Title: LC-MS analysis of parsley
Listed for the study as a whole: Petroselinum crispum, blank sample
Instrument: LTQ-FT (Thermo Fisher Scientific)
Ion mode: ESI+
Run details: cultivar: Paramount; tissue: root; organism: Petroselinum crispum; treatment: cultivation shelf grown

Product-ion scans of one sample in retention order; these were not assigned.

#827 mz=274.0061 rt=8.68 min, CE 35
Mass = 117.0947; 126.9514; 130.1166; 134.9015; 137.1135; 145.0359; 161.0690; 164.1805; 176.1243; 199.1179; 202.0937; 204.8474; 206.8931; 215.1357; 230.0582; 231.0381; 233.0675; 250.8359; 255.1322; 255.9722; 259.2309; 265.1122
I = 190; 238; 137; 116; 149; 247; 297; 142; 121; 129; 188; 138; 125; 463; 229; 364; 1000; 880; 874; 843; 191; 316

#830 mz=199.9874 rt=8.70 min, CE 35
Mass = 158.9432; 182.0702
I = 1000; 24

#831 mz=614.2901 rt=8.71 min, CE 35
Mass = 329.3719; 469.9864; 494.7828; 516.1740; 551.6052; 555.6119; 571.0982; 572.8920; 578.0519; 589.9857; 590.7551; 595.8826; 596.5192; 605.9069; 606.6204
I = 131; 202; 173; 146; 132; 328; 77; 842; 89; 82; 168; 1000; 340; 499; 342

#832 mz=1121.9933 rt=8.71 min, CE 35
Mass = 341.8333; 454.3347; 566.2735; 654.0849; 666.3505; 667.4520; 756.3312; 766.1320; 766.9856; 778.2495; 779.4476; 790.0383; 858.0729; 878.0575; 879.1392; 890.1661; 891.3494; 970.1122; 990.2496; 991.1770; 1007.9653; 1103.6670
I = 25; 34; 22; 27; 35; 70; 27; 21; 31; 84; 37; 84; 22; 260; 60; 482; 83; 42; 1000; 171; 21; 54

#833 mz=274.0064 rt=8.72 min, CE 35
Mass = 143.8234; 147.8683; 152.1268; 171.0466; 173.0142; 174.9752; 191.0211; 202.9669; 204.1041; 214.9240; 217.1055; 227.9461; 230.8195; 233.0342; 245.1878; 245.8801; 251.1644; 255.1417; 256.1167; 256.7672; 263.8938; 265.1784
I = 76; 106; 138; 173; 70; 60; 79; 222; 104; 64; 274; 190; 203; 1000; 219; 62; 75; 721; 512; 75; 88; 200

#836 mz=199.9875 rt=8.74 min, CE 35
Mass = 84.0021; 158.8792; 171.0890; 172.1381; 181.0543; 182.0482
I = 47; 1000; 24; 57; 58; 116

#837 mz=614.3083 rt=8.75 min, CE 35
Mass = 356.0639; 404.4057; 445.2604; 464.5105; 487.8668; 550.1121; 557.2074; 567.8339; 583.1682; 586.2006; 595.2335; 595.9399; 597.1065
I = 52; 308; 148; 148; 189; 494; 100; 193; 715; 849; 315; 1000; 237

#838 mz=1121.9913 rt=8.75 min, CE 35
Mass = 555.0697; 678.1848; 758.0634; 764.1277; 767.1200; 778.2028; 779.2775; 790.3436; 878.0167; 879.0005; 880.3354; 890.1084; 891.1058; 970.1971; 990.1267; 991.3676
I = 34; 22; 30; 30; 53; 138; 42; 20; 273; 73; 23; 372; 61; 74; 1000; 103

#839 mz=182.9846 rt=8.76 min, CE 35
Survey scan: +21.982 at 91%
Mass = 141.8598; 147.0826; 155.0199; 164.9894
I = 1000; 46; 32; 113

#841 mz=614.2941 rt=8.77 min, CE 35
Mass = 187.0019; 327.1291; 427.4133; 463.3013; 526.3690; 533.1501; 554.8917; 556.0178; 567.7330; 568.3557; 569.0695; 572.1050; 572.7516; 576.5027; 585.6414; 591.2289; 594.4120; 595.9075; 597.0319; 602.6084
I = 415; 130; 584; 227; 636; 457; 556; 144; 592; 1000; 146; 397; 184; 417; 612; 810; 157; 599; 343; 957

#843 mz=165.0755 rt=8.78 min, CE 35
Mass = 69.0158; 98.9759; 110.9670; 129.0067; 137.0727; 146.9810
I = 140; 26; 42; 246; 40; 1000

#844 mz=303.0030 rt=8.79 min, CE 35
Mass = 126.8683; 171.0791; 176.9788; 185.0873; 197.2491; 219.0084; 234.0041; 243.0583; 245.1284; 247.1082; 257.0705; 259.1638; 261.8488; 267.2130; 271.9459; 274.3314; 275.2402; 282.2972; 284.2330; 285.1194; 285.9464; 303.0010
I = 42; 58; 39; 53; 43; 51; 78; 43; 148; 42; 279; 59; 1000; 33; 34; 111; 65; 35; 190; 474; 48; 40

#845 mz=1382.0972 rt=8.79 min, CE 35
Mass = 1307.0461
I = 1000

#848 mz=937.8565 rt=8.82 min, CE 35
Mass = 335.1361; 415.2249; 417.2449; 418.4946; 433.3044; 434.0968; 448.8245
I = 247; 220; 385; 527; 136; 1000; 524

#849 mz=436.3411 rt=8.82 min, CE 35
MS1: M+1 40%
Mass = 149.0228; 243.1420; 260.0987; 278.8999; 279.9406; 283.1352; 327.8119; 331.3361; 363.7524; 372.0466; 391.1420; 392.1392; 395.7237; 404.3499; 409.0368; 409.9353; 416.3673; 416.9790; 419.3717; 420.1492; 426.8118; 428.8957
I = 24; 28; 28; 103; 26; 22; 22; 23; 26; 56; 459; 1000; 94; 69; 34; 72; 73; 24; 194; 103; 36; 109

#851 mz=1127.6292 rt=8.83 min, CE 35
Mass = 684.2153; 1083.1135
I = 1000; 383

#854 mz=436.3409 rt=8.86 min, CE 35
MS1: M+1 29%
Mass = 150.1287; 192.1098; 195.2182; 261.1469; 280.1873; 334.3082; 357.9655; 372.7111; 391.0336; 392.0316; 396.0233; 396.7062; 399.0821; 402.2963; 407.8519; 409.2062; 413.2135; 415.9496; 418.9918; 419.9774; 422.3788; 428.7232
I = 35; 29; 28; 29; 28; 26; 34; 64; 404; 1000; 144; 35; 24; 83; 22; 33; 38; 62; 144; 27; 36; 95

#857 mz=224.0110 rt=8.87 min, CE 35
Mass = 134.0940; 141.0595; 152.2005; 153.1312; 163.9964; 165.0462; 168.0398; 177.0692; 178.0644; 180.1028; 181.0206; 182.8600; 192.9475; 195.1711; 196.1269; 200.8628; 205.1477; 206.1124; 207.0921; 208.1106; 209.1745; 209.9457
I = 55; 44; 125; 158; 99; 107; 41; 71; 164; 71; 44; 1000; 85; 171; 143; 161; 385; 283; 913; 560; 68; 52

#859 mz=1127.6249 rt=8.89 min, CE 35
Mass = 1008.1570; 1048.6763; 1110.5344
I = 533; 1000; 238

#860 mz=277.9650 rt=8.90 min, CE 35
Mass = 172.1333; 178.0300; 187.0506; 193.0649; 203.0775; 213.0345; 218.2246; 219.2754; 232.0953; 233.0980; 235.1189; 236.2894; 236.9599; 241.1774; 249.1528; 249.9847; 259.0941; 259.9973
I = 23; 24; 25; 21; 28; 23; 26; 33; 38; 30; 1000; 229; 211; 22; 54; 23; 73; 163

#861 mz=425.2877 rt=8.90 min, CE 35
Mass = 164.8828; 183.0452; 226.0915; 236.1497; 273.1472; 301.0501; 337.0085; 338.2858; 352.6802; 364.1529; 365.3289; 366.0974; 379.2076; 383.6679; 384.2752; 398.0551; 405.1330; 407.2341; 408.3006; 410.0876; 411.0682; 416.0392
I = 64; 55; 59; 33; 37; 58; 103; 389; 33; 43; 42; 58; 128; 144; 567; 162; 90; 1000; 61; 36; 43; 58

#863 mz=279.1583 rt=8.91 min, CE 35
Mass = 108.9955; 120.9808; 146.1062; 149.0614; 167.0650; 193.1160; 201.2229; 204.7691; 219.0900; 221.2046; 229.1855; 233.0377; 235.9788; 237.2449; 237.9553; 238.9995; 251.2390; 261.2560; 264.2313; 279.1592
I = 24; 26; 23; 449; 618; 31; 152; 1000; 46; 39; 22; 151; 31; 107; 234; 34; 66; 248; 37; 22

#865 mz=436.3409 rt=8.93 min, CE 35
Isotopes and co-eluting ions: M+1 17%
Mass = 149.8684; 177.1925; 256.0157; 313.2888; 373.3054; 378.4036; 391.1857; 392.0581; 393.2002; 395.8403; 397.9488; 399.2964; 405.1621; 406.9228; 419.2326; 423.9939; 428.3522
I = 22; 22; 30; 22; 31; 42; 323; 1000; 44; 59; 31; 55; 56; 25; 47; 37; 27

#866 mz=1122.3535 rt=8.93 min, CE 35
Mass = 555.0151; 566.2739; 579.9500; 666.2525; 667.1482; 746.0959; 758.1094; 759.1505; 766.0678; 767.3801; 778.1188; 779.1069; 790.2942; 859.0455; 878.0115; 879.1169; 890.2330; 891.2448; 970.1335; 990.1184; 991.2761; 1075.6392
I = 72; 79; 27; 59; 24; 40; 28; 33; 99; 32; 161; 67; 28; 49; 179; 40; 601; 123; 65; 1000; 230; 28

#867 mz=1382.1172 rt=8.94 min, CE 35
Mass = 1302.1401
I = 1000

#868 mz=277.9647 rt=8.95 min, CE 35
Mass = 135.0490; 144.8440; 164.9049; 177.0140; 194.9154; 217.1751; 221.9736; 231.0993; 232.1154; 233.2148; 235.1924; 236.2142; 236.9796; 259.1675; 260.0080
I = 35; 20; 20; 52; 24; 32; 25; 48; 74; 29; 1000; 197; 254; 143; 215

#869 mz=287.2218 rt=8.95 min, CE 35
Mass = 124.9889; 155.1067; 160.8286; 162.8587; 186.8626; 188.9825; 190.0739; 198.8519; 202.0824; 203.0363; 213.1458; 222.9885; 225.0826; 227.0959; 241.1551; 243.0471; 246.1136; 257.1249; 259.2335; 268.9208; 270.2094; 272.2961
I = 65; 68; 59; 124; 104; 78; 67; 223; 97; 508; 87; 179; 245; 68; 186; 93; 209; 68; 136; 1000; 134; 89

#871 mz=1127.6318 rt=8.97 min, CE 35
Mass = 1127.7251
I = 1000

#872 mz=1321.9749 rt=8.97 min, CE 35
Mass = 766.3097; 778.1894; 846.1805; 858.1974; 878.2273; 879.3040; 966.1233; 976.3549; 978.1707; 990.1403; 1058.1173; 1070.3939; 1078.1713; 1079.2727; 1090.2374; 1190.1422; 1290.4368
I = 33; 26; 28; 21; 232; 21; 32; 25; 252; 409; 22; 38; 213; 66; 553; 1000; 21

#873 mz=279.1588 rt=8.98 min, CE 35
Mass = 141.0749; 149.0414; 165.9644; 166.9349; 182.8776; 190.9476; 194.0043; 201.1123; 202.9995; 204.1295; 204.9724; 207.0102; 220.2563; 221.2489; 223.1153; 232.9171; 235.1517; 237.7716; 251.0952; 252.1498; 261.0608; 264.1308
I = 36; 530; 32; 728; 25; 26; 24; 53; 25; 71; 1000; 30; 28; 66; 49; 187; 50; 409; 66; 27; 656; 27
